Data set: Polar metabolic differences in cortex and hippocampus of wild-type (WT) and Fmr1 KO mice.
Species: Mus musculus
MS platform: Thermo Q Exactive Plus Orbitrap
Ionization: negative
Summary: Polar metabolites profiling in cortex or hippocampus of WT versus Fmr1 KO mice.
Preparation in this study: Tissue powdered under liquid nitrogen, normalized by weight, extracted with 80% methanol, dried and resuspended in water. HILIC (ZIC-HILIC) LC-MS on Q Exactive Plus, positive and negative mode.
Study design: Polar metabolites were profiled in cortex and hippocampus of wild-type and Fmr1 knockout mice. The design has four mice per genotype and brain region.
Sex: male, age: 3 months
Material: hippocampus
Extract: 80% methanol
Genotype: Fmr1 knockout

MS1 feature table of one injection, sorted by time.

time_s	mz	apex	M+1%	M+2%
447	131.035	1.6e5	-	-
447	150.066	1.5e5	-	-
447	81.044	1.2e5	-	-
447	108.019	1.0e5	-	-
447	147.067	9.2e4	-	-
447	125.034	8.9e4	-	-
447	107.024	8.8e4	-	-
447	186.078	8.1e4	-	-
447	93.008	6.8e4	-	-
448	90.026	6.7e5	-	-
448	170.996	2.9e5	-	-
448	335.043	2.7e5	13	-
448	322.083	2.5e5	-	-
448	280.056	1.2e5	21	-
448	243.062	1.2e5	-	-
448	96.976	9.7e4	-	-
448	135.024	9.4e4	-	-
448	350.054	7.8e4	-	-
448	334.047	7.8e4	-	-
448	316.532	7.3e4	-	-
449	594.064	3.9e5	18	-
449	389.066	2.9e5	11	-
449	388.070	9.0e4	-	-
450	245.033	1.5e5	-	-
450	135.034	1.1e5	-	-
450	533.103	9.9e4	26	-
450	137.985	9.8e4	-	-
451	435.055	7.1e5	14	3
451	491.094	6.6e5	16	5
451	305.045	4.5e5	-	-
451	247.047	3.4e5	8	-
451	128.034	2.8e5	-	-
451	89.026	1.2e5	-	-
451	113.023	1.1e5	-	-
451	353.053	9.2e4	-	-
451	201.076	7.4e4	-	-
452	330.061	9.3e4	-	-
452	445.053	8.3e4	-	-
453	189.003	5.0e5	8	-
453	437.070	1.8e5	-	-
453	178.071	1.4e5	-	-
453	267.025	9.0e4	-	-
454	152.995	5.4e5	-	-
454	145.051	2.5e5	-	-
454	401.013	1.7e5	-	-
454	413.072	1.7e5	11	-
454	131.035	1.6e5	-	-
454	120.056	1.5e5	-	-
454	157.051	1.5e5	-	-
454	105.045	1.3e5	-	-
454	134.035	1.2e5	-	-
454	294.993	9.1e4	-	-
454	124.050	7.8e4	-	-
454	379.069	7.0e4	-	-
454	403.028	9.8e4	18	-
456	121.051	1.5e5	-	-
456	90.970	9.1e4	-	-
456	107.043	8.9e4	-	-
456	358.126	8.8e4	-	-
457	167.020	5.7e5	6	-
457	96.968	4.3e5	-	-
457	78.958	3.4e5	-	-
457	166.974	2.8e5	-	-
457	161.008	1.4e5	-	-
457	154.017	8.1e4	-	-
457	276.979	7.9e4	-	-
457	74.992	7.5e4	-	-
457	307.067	5.4e5	15	-
457	536.139	1.4e5	21	-
458	348.087	7.2e5	-	-
458	239.115	6.7e5	11	-
458	253.093	6.4e5	10	-
458	199.001	4.2e5	-	-
458	320.092	3.6e5	11	-
458	376.136	2.2e5	19	-
458	163.024	8.7e4	-	-
458	391.029	8.0e4	-	-
458	191.055	6.9e4	-	-
460	83.024	2.0e5	-	-
460	89.020	1.3e5	-	-
460	73.792	7.6e4	-	-
460	145.061	7.0e4	-	-
460	520.108	2.1e5	23	-
460	349.091	9.7e4	-	-
461	324.098	2.3e5	-	-
461	184.960	1.8e5	-	-
461	452.122	1.0e5	-	-
463	111.008	4.3e5	-	-
463	252.066	2.5e5	11	-
463	508.108	1.5e5	18	-
463	211.039	1.5e5	-	-
463	299.038	7.0e4	-	-
463	344.110	6.7e4	-	-
463	396.095	1.0e5	-	-
463	686.100	8.9e4	-	-
464	321.049	2.5e5	15	-
464	381.085	2.4e5	15	-
464	123.044	1.9e5	-	-
464	383.100	1.2e5	-	-
464	399.095	1.1e5	15	-
464	279.089	8.9e4	-	-
464	371.136	1.5e5	-	-
464	327.087	1.3e5	-	-
464	263.041	9.5e4	-	-
466	78.958	5.4e5	-	-
466	230.067	3.4e5	-	-
466	128.034	3.2e5	-	-
466	482.115	9.9e4	21	-
466	354.109	8.0e4	-	-
466	402.071	1.6e5	12	-
466	369.121	1.2e5	11	-
467	498.164	6.9e5	20	5
467	118.050	4.1e5	-	-
467	80.964	3.7e5	-	-
467	110.974	3.6e5	-	-
467	498.111	2.5e5	-	-
467	383.551	1.7e5	31	-
467	209.030	1.6e5	-	-
467	171.077	1.1e5	-	-
467	480.100	7.0e4	-	-
467	420.082	7.8e5	14	-
468	189.087	7.9e5	10	-
468	130.061	4.0e5	-	-
468	355.105	2.9e5	17	-
468	291.092	2.2e5	17	-
468	497.168	1.8e5	-	-
468	89.026	1.5e5	-	-
468	501.130	1.0e5	35	-
468	259.093	7.2e4	-	-
468	921.221	6.9e4	-	-
469	383.052	6.5e5	8	-
469	599.194	1.6e5	25	8
469	486.221	1.3e5	-	-
470	315.023	1.6e5	-	-
470	134.894	1.2e5	-	-
470	172.072	1.1e5	-	-
470	274.177	9.2e4	-	-
471	147.029	6.5e5	-	-
471	199.804	6.1e5	-	-
471	500.126	5.4e5	-	-
471	556.169	3.9e5	22	-
471	219.045	3.5e5	-	-
471	429.142	2.5e5	19	-
471	625.191	2.5e5	25	-
471	73.792	2.1e5	-	-
471	326.065	2.0e5	10	36
471	132.867	2.0e5	-	-
471	190.050	1.9e5	-	-
471	264.055	1.5e5	-	-
471	201.801	1.4e5	-	-
471	413.111	1.3e5	-	-
471	308.113	1.3e5	-	-
471	167.011	1.2e5	-	-
471	518.136	8.9e4	-	-
471	285.045	7.9e4	-	-
471	366.057	7.7e4	-	-
471	193.815	6.9e4	-	-
472	255.032	1.6e5	-	-
472	439.090	1.5e5	-	-
472	555.173	1.2e5	-	-
473	172.009	3.1e5	-	-
473	220.082	2.3e5	-	-
473	308.084	1.8e5	-	-
473	245.078	1.3e5	-	-
473	412.072	1.1e5	-	-
473	370.014	7.5e4	-	-
473	428.145	7.2e4	-	-
473	565.202	6.1e5	23	-
474	170.045	7.5e5	8	-
474	71.012	4.2e5	-	-
474	112.987	4.2e5	-	-
474	288.120	2.2e5	15	-
474	414.140	9.1e4	-	-
474	381.543	8.3e4	-	-
474	88.011	7.8e4	-	-
474	187.061	7.5e4	-	-
474	242.034	7.4e4	-	-
474	270.946	5.1e5	8	97
474	226.048	5.1e5	8	-
474	388.025	3.1e5	17	95
474	332.057	1.8e5	-	-
474	494.119	7.2e4	-	-
476	112.050	6.0e5	-	-
476	80.915	5.1e5	-	-
476	96.968	3.6e5	-	-
476	78.917	3.5e5	-	-
476	321.001	3.2e5	-	-
476	119.034	3.1e5	-	-
476	98.060	1.9e5	-	-
476	125.000	1.5e5	-	-
476	193.064	1.1e5	-	-
476	372.012	1.0e5	-	-
476	241.072	9.4e4	-	-
476	486.151	9.4e4	-	-
476	548.184	9.0e4	-	-
476	344.075	8.7e4	-	-
476	72.797	8.2e4	-	-
476	226.984	7.9e4	-	-
476	77.025	7.6e4	-	-
476	233.154	7.4e4	-	-
